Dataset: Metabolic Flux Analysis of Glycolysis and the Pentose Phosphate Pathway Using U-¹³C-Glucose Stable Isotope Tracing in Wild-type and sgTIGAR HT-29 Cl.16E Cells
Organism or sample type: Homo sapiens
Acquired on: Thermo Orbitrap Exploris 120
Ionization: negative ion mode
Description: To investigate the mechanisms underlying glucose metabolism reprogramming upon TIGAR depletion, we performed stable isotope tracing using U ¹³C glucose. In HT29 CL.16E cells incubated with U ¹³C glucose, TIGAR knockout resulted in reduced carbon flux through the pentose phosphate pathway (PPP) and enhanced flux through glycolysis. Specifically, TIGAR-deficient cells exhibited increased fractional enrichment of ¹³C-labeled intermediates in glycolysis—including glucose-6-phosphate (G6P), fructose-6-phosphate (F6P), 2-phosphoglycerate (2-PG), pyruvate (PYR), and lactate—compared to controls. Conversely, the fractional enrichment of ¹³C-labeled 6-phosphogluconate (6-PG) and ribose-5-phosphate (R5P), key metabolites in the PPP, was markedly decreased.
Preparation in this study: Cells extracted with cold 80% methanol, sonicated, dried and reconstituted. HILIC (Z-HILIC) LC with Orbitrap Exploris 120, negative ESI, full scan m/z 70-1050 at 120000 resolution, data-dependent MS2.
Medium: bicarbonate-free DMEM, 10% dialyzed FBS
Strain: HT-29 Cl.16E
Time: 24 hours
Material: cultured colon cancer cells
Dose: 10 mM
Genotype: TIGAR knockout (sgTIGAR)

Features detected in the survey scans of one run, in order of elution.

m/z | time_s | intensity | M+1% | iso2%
639.000 | 350 | 2.3e5 | - | -
665.060 | 350 | 2.3e5 | 50 | 44
429.032 | 350 | 1.9e5 | - | -
192.018 | 350 | 1.6e6 | - | -
435.052 | 350 | 1.3e6 | - | -
75.000 | 350 | 3.6e5 | - | -
642.075 | 350 | 3.1e5 | - | -
514.033 | 350 | 2.2e5 | - | -
515.036 | 350 | 2.0e5 | - | -
850.035 | 350 | 1.9e5 | - | -
111.009 | 350 | 9.5e5 | - | -
92.034 | 350 | 7.3e5 | - | -
150.971 | 350 | 7.1e5 | - | -
91.050 | 350 | 6.2e5 | - | -
71.014 | 350 | 5.2e5 | - | -
171.991 | 350 | 4.0e5 | - | -
643.078 | 350 | 2.6e5 | - | -
409.954 | 350 | 2.6e5 | - | -
90.019 | 350 | 2.2e5 | - | -
117.010 | 351 | 1.7e6 | - | -
115.004 | 351 | 1.5e6 | - | -
865.118 | 351 | 1.1e6 | 26 | 7
519.041 | 351 | 9.9e5 | - | -
443.046 | 351 | 9.9e5 | - | -
134.018 | 351 | 8.1e5 | 13 | -
730.077 | 351 | 6.7e5 | 18 | -
80.963 | 351 | 3.0e5 | - | -
556.045 | 351 | 2.8e5 | - | -
102.970 | 351 | 2.4e5 | - | -
91.031 | 351 | 2.0e5 | - | -
843.136 | 351 | 2.0e6 | 23 | 6
120.981 | 351 | 1.9e6 | - | -
74.024 | 351 | 1.3e6 | - | -
501.031 | 351 | 1.3e6 | 10 | -
158.925 | 351 | 1.1e6 | - | -
112.052 | 351 | 9.9e5 | - | -
941.113 | 351 | 4.7e5 | 24 | -
200.947 | 351 | 4.2e5 | - | -
403.054 | 351 | 3.5e5 | - | -
271.984 | 351 | 3.2e5 | - | -
887.100 | 351 | 2.6e5 | - | -
175.016 | 351 | 2.5e5 | - | -
274.009 | 351 | 2.0e5 | - | -
72.993 | 351 | 1.9e5 | - | -
232.010 | 351 | 1.6e6 | 5 | -
311.977 | 351 | 8.0e5 | - | -
112.012 | 351 | 7.3e5 | - | -
614.089 | 351 | 2.8e5 | - | -
387.972 | 351 | 2.5e5 | - | -
948.654 | 351 | 2.3e5 | - | -
654.082 | 351 | 1.2e6 | 16 | -
308.005 | 351 | 6.5e5 | - | -
752.060 | 351 | 5.9e5 | 22 | -
963.095 | 351 | 5.4e5 | 16 | -
476.078 | 351 | 4.6e5 | - | -
523.013 | 351 | 3.7e5 | - | -
364.968 | 351 | 2.8e5 | - | -
300.866 | 351 | 2.3e5 | - | -
264.039 | 351 | 1.9e5 | - | -
112.052 | 352 | 1.1e6 | - | -
985.077 | 352 | 2.9e5 | - | -
676.064 | 352 | 2.8e5 | - | -
113.016 | 352 | 7.5e5 | - | -
541.023 | 352 | 5.4e5 | 11 | -
130.087 | 352 | 3.6e5 | - | -
774.042 | 352 | 3.0e5 | - | -
872.018 | 352 | 2.3e5 | - | -
195.033 | 352 | 1.8e6 | - | -
196.895 | 352 | 1.3e6 | - | -
117.010 | 352 | 1.2e6 | - | -
115.022 | 352 | 8.5e5 | - | -
329.987 | 352 | 5.2e5 | - | -
563.005 | 352 | 3.6e5 | - | -
639.000 | 352 | 2.8e5 | - | -
87.009 | 352 | 2.6e5 | - | -
660.983 | 352 | 2.5e5 | - | -
196.036 | 353 | 2.0e6 | - | -
111.009 | 353 | 1.4e6 | - | -
197.040 | 353 | 1.4e6 | 4 | -
194.947 | 353 | 6.6e5 | - | -
114.019 | 353 | 6.0e5 | - | -
351.969 | 353 | 5.2e5 | - | -
296.895 | 353 | 2.3e5 | - | -
427.964 | 353 | 1.9e5 | - | -
318.877 | 353 | 4.0e5 | - | -
134.895 | 353 | 2.6e5 | - | -
201.026 | 353 | 1.7e6 | - | -
216.928 | 353 | 2.5e5 | - | -
203.023 | 354 | 2.8e5 | - | -
469.098 | 354 | 2.5e5 | 22 | -
336.887 | 354 | 2.5e5 | - | -
467.091 | 354 | 2.3e5 | 19 | -
260.892 | 354 | 3.0e5 | - | -
177.023 | 354 | 2.4e5 | - | -
456.846 | 354 | 2.1e5 | - | -
238.910 | 354 | 2.1e5 | - | -
133.033 | 354 | 1.1e6 | - | -
194.906 | 354 | 5.1e5 | - | -
132.029 | 354 | 3.3e5 | - | -
203.067 | 354 | 2.1e5 | - | -
116.929 | 354 | 3.7e5 | - | -
91.050 | 355 | 4.1e5 | - | -
121.030 | 355 | 2.7e5 | - | -
165.019 | 355 | 3.7e5 | 8 | -
112.052 | 355 | 8.7e5 | - | -
129.019 | 355 | 3.5e5 | - | -
131.026 | 356 | 5.9e5 | - | -
173.009 | 356 | 2.2e5 | 18 | -
130.023 | 356 | 1.2e6 | - | -
86.033 | 356 | 1.2e6 | - | -
177.023 | 356 | 1.2e6 | - | -
114.019 | 356 | 7.2e5 | - | -
176.019 | 356 | 5.7e5 | - | -
85.029 | 356 | 4.5e5 | - | -
385.001 | 356 | 3.0e5 | - | -
115.022 | 356 | 1.5e6 | - | -
87.036 | 356 | 1.3e6 | - | -
116.026 | 356 | 1.2e6 | - | -
175.016 | 356 | 7.2e5 | - | -
129.019 | 356 | 4.4e5 | - | -
74.024 | 357 | 1.6e6 | - | -
168.989 | 357 | 2.7e5 | - | -
72.017 | 357 | 2.2e5 | - | -
73.021 | 357 | 8.6e5 | - | -
296.057 | 357 | 7.7e5 | - | -
194.906 | 357 | 7.3e5 | - | -
135.021 | 358 | 1.8e6 | - | -
327.070 | 358 | 4.0e5 | - | -
200.955 | 358 | 2.0e5 | - | -
342.895 | 358 | 1.9e5 | - | -
282.958 | 358 | 4.7e5 | 7 | -
116.929 | 358 | 5.2e5 | - | -
134.895 | 359 | 3.7e5 | - | -
194.906 | 359 | 1.0e6 | - | -
146.966 | 359 | 7.3e5 | - | -
364.961 | 359 | 2.7e5 | - | -
116.929 | 360 | 5.3e5 | - | -
241.060 | 360 | 3.2e5 | 8 | -
134.018 | 360 | 5.2e5 | - | -
440.132 | 360 | 2.6e5 | 24 | -
196.036 | 361 | 1.1e6 | - | -
195.072 | 361 | 6.1e5 | - | -
219.563 | 361 | 2.1e5 | 19 | -
115.004 | 361 | 1.6e6 | - | -
172.001 | 361 | 3.3e5 | - | -
203.023 | 361 | 3.0e5 | - | -
147.069 | 361 | 2.5e5 | - | -
141.017 | 361 | 1.8e6 | 6 | -
74.024 | 361 | 1.4e6 | 5 | 22
194.068 | 361 | 1.0e6 | - | -
195.072 | 361 | 8.1e5 | - | -
145.062 | 361 | 8.0e5 | 14 | -
205.074 | 361 | 5.8e5 | - | -
113.015 | 361 | 4.9e5 | - | -
148.072 | 361 | 3.3e5 | - | -
210.091 | 361 | 3.0e5 | - | -
171.041 | 361 | 2.9e5 | - | -
73.041 | 361 | 2.2e5 | - | -
117.010 | 362 | 1.5e6 | - | -
411.022 | 362 | 1.5e6 | 4 | -
410.018 | 362 | 1.2e6 | - | -
408.012 | 362 | 8.3e5 | - | -
111.009 | 362 | 8.1e5 | - | -
112.052 | 362 | 7.9e5 | - | -
402.995 | 362 | 3.8e5 | - | -
90.019 | 362 | 2.1e5 | - | -
120.012 | 362 | 2.0e5 | - | -
91.031 | 362 | 1.9e5 | - | -
191.020 | 362 | 2.0e6 | - | -
203.067 | 362 | 1.8e6 | 9 | -
74.025 | 362 | 1.7e6 | - | -
115.004 | 362 | 1.6e6 | 17 | -
196.036 | 362 | 1.4e6 | - | -
208.084 | 362 | 9.7e5 | - | -
197.040 | 362 | 9.3e5 | - | -
207.081 | 362 | 7.7e5 | - | -
205.074 | 362 | 7.1e5 | - | -
409.015 | 362 | 5.0e5 | - | -
280.036 | 362 | 4.2e5 | - | -
206.077 | 362 | 3.1e5 | - | -
88.040 | 362 | 2.8e5 | - | -
190.074 | 362 | 2.0e5 | - | -
193.065 | 362 | 1.6e6 | - | -
791.278 | 362 | 6.1e5 | 28 | 8
115.022 | 362 | 5.7e5 | - | -
185.057 | 362 | 3.9e5 | - | -
210.091 | 362 | 3.9e5 | - | -
209.087 | 362 | 2.7e5 | - | -
239.017 | 362 | 2.7e5 | - | -
668.151 | 362 | 2.3e5 | - | -
191.058 | 363 | 1.0e6 | - | -
646.168 | 363 | 5.0e5 | - | -
122.985 | 363 | 4.7e5 | - | -
728.171 | 363 | 3.1e5 | - | -
201.071 | 363 | 3.0e5 | 19 | 16
690.217 | 363 | 2.1e5 | 17 | -
193.026 | 363 | 2.0e6 | - | -
608.212 | 363 | 1.1e6 | 23 | 6
630.194 | 363 | 9.8e5 | 22 | 6
194.030 | 363 | 4.9e5 | - | -
